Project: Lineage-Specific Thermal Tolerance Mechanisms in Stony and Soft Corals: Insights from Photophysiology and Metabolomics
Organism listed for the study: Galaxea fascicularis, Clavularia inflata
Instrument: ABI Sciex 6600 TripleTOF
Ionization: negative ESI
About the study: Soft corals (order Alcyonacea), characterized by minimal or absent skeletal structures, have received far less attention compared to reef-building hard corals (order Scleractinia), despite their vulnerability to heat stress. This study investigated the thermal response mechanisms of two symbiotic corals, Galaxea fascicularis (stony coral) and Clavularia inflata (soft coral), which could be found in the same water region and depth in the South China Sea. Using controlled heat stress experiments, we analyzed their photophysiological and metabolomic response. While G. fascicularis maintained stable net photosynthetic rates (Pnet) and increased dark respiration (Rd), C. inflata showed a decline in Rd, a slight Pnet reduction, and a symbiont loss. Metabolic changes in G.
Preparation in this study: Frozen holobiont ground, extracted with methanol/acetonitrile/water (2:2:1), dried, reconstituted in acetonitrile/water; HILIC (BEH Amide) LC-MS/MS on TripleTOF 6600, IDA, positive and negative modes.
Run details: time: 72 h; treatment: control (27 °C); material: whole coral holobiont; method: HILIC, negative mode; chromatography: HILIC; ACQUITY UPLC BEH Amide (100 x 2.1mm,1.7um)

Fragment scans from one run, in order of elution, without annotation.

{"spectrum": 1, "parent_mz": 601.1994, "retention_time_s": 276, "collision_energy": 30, "ions": [[129.0197,999]]}

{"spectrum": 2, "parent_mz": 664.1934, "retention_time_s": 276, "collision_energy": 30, "ions": [[61.9895,999]]}

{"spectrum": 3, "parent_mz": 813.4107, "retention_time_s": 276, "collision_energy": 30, "ions": [[813.4030,999],[559.1967,994],[777.1979,293],[559.1646,166]]}

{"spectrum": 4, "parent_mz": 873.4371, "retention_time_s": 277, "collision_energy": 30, "ions": [[813.4074,999],[813.3669,137],[559.2061,68],[577.1917,23],[559.1821,23]]}

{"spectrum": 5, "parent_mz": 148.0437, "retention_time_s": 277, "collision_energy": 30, "ions": [[46.9984,999]]}

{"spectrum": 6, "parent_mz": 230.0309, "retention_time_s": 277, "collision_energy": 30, "ions": [[230.1525,999]]}

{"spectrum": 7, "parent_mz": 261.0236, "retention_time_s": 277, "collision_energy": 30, "ions": [[96.9597,999]]}

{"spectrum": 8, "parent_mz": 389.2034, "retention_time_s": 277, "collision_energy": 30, "ions": [[315.1592,999],[169.1026,252],[59.0163,209],[129.1042,176]]}

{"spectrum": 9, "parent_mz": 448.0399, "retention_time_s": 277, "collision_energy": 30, "ions": [[306.0298,999],[385.9873,641],[148.0457,199]]}

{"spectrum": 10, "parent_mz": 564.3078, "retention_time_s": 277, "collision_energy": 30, "ions": [[564.2998,999],[534.3010,278]]}

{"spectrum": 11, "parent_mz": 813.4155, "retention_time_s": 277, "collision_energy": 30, "ions": [[813.4243,999],[559.2053,195],[179.0618,110]]}

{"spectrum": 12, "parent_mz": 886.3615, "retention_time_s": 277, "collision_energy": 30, "ions": [[886.3584,999],[610.3251,153],[842.3779,60]]}
